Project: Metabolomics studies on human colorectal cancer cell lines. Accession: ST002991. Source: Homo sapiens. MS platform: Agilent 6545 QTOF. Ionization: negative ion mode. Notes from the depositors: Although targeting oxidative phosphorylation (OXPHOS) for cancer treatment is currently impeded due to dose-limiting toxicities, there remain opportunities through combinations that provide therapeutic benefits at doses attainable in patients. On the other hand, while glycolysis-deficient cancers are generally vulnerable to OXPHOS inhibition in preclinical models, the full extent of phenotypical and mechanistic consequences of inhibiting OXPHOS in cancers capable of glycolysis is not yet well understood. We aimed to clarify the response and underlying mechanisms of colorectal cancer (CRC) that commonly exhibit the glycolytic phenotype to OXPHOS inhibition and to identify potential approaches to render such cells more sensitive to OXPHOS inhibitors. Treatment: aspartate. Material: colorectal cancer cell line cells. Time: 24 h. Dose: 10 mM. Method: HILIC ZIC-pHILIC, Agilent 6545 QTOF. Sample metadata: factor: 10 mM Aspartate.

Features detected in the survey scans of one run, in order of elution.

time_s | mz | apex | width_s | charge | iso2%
1722 | 208.934 | 1.1e4 | 3 | - | -
1722 | 361.999 | 9.7e3 | 3 | - | -
1722 | 238.996 | 9.5e3 | 5 | - | -
1722 | 223.189 | 9.3e3 | 3 | - | -
1722 | 467.139 | 9.3e3 | 5 | 1 | -
1722 | 93.035 | 8.8e3 | 4 | - | -
1722 | 350.860 | 7.7e3 | 5 | - | -
1722 | 267.179 | 7.6e3 | 4 | - | -
1722 | 441.123 | 7.4e3 | 3 | 1 | -
1722 | 286.911 | 7.2e3 | 5 | - | -
1722 | 192.911 | 6.8e3 | 3 | - | -
1722 | 176.912 | 6.8e3 | 3 | - | -
1722 | 294.982 | 6.6e3 | 4 | - | -
1722 | 131.007 | 6.5e3 | 5 | - | -
1722 | 293.195 | 6.1e3 | 7 | - | -
1722 | 93.047 | 5.6e3 | 2 | - | -
1722 | 188.998 | 5.2e3 | 4 | - | -
1722 | 414.124 | 4.3e3 | 5 | - | -
1722 | 178.994 | 4.1e3 | 4 | - | -
1722 | 61.989 | 4.1e3 | 5 | - | -
1722 | 199.006 | 3.9e3 | 6 | - | -
1722 | 426.077 | 3.6e3 | 4 | - | -
1722 | 200.986 | 3.6e3 | 3 | - | -
1722 | 288.906 | 3.5e3 | 4 | - | -
1722 | 222.983 | 3.4e3 | 3 | - | -
1722 | 128.997 | 3.0e3 | 3 | - | -
1722 | 334.544 | 3.0e3 | 4 | - | -
1722 | 159.893 | 2.9e3 | 3 | - | -
1722 | 228.990 | 2.8e3 | 3 | - | -
1723 | 196.904 | 1.1e4 | 6 | - | -
1723 | 280.983 | 1.0e4 | 6 | - | -
1723 | 338.972 | 1.0e4 | 5 | - | -
1723 | 231.004 | 1.0e4 | 5 | - | -
1723 | 288.995 | 8.8e3 | 3 | - | -
1723 | 388.890 | 8.5e3 | 4 | - | -
1723 | 388.967 | 7.7e3 | 5 | - | -
1723 | 466.867 | 7.2e3 | 5 | - | -
1723 | 181.006 | 7.1e3 | 5 | - | -
1723 | 244.984 | 6.1e3 | 5 | - | -
1723 | 388.912 | 4.8e3 | 4 | - | -
1723 | 272.979 | 4.6e3 | 3 | - | -
1723 | 438.964 | 4.5e3 | 5 | - | -
1723 | 99.926 | 4.4e3 | 7 | - | -
1723 | 240.178 | 4.4e3 | 9 | - | -
1723 | 210.931 | 4.3e3 | 3 | - | -
1723 | 172.007 | 3.8e3 | 5 | - | -
1723 | 156.996 | 3.5e3 | 5 | - | -
1723 | 388.990 | 3.4e3 | 3 | - | -
1723 | 92.996 | 3.4e3 | 8 | - | -
1723 | 335.043 | 3.3e3 | 6 | - | -
1723 | 245.004 | 3.2e3 | 4 | - | -
1723 | 372.973 | 2.7e3 | 3 | - | -
1723 | 322.976 | 2.6e3 | 3 | - | -
1723 | 426.100 | 2.5e3 | 3 | - | -
1723 | 533.813 | 1.2e4 | 4 | - | -
1723 | 257.924 | 1.2e4 | 6 | - | -
1723 | 640.829 | 1.1e4 | 5 | 1 | 42
1723 | 692.816 | 1.1e4 | 4 | 1 | 39
1723 | 353.857 | 1.0e4 | 5 | - | -
1723 | 648.816 | 9.4e3 | 4 | 1 | 38
1723 | 606.853 | 7.9e3 | 4 | - | -
1723 | 354.857 | 7.8e3 | 5 | - | -
1723 | 413.823 | 7.7e3 | 4 | - | -
1723 | 551.821 | 7.3e3 | 3 | - | -
1723 | 478.840 | 6.9e3 | 5 | - | -
1723 | 770.793 | 6.8e3 | 4 | 1 | -
1723 | 214.914 | 6.7e3 | 5 | - | -
1723 | 491.856 | 6.7e3 | 4 | - | -
1723 | 344.978 | 6.5e3 | 7 | - | -
1723 | 318.907 | 6.4e3 | 4 | - | -
1723 | 594.774 | 6.3e3 | 3 | 1 | -
1723 | 684.820 | 6.1e3 | 3 | - | -
1723 | 78.968 | 5.9e3 | 13 | - | -
1723 | 587.852 | 5.3e3 | 5 | - | -
1723 | 259.939 | 4.5e3 | 5 | - | -
1723 | 400.862 | 4.2e3 | 4 | - | -
1723 | 78.978 | 4.2e3 | 9 | - | -
1723 | 848.769 | 4.1e3 | 3 | - | -
1723 | 77.981 | 4.1e3 | 5 | - | -
1723 | 612.786 | 3.9e3 | 3 | - | -
1723 | 630.799 | 3.6e3 | 3 | - | -
1723 | 528.873 | 3.5e3 | 3 | - | -
1723 | 448.846 | 3.5e3 | 4 | - | -
1723 | 214.931 | 3.3e3 | 13 | - | -
1723 | 550.767 | 3.2e3 | 3 | - | -
1723 | 276.930 | 3.1e3 | 6 | - | -
1723 | 376.857 | 3.1e3 | 5 | - | -
1723 | 498.843 | 3.1e3 | 3 | - | -
1723 | 260.937 | 2.8e3 | 5 | - | -
1723 | 623.076 | 2.5e3 | 3 | - | -
1724 | 777.779 | 1.2e4 | 3 | - | -
1724 | 544.845 | 1.1e4 | 5 | 1 | 35
1724 | 752.784 | 1.1e4 | 4 | 1 | 41
1724 | 318.887 | 1.0e4 | 4 | 1 | -
1724 | 882.749 | 9.3e3 | 3 | 1 | 36
1724 | 655.794 | 9.3e3 | 4 | - | -
1724 | 760.767 | 9.0e3 | 3 | 1 | -
1724 | 560.806 | 8.9e3 | 4 | 1 | 38
1724 | 77.970 | 8.4e3 | 6 | - | -
1724 | 197.958 | 8.3e3 | 9 | - | -
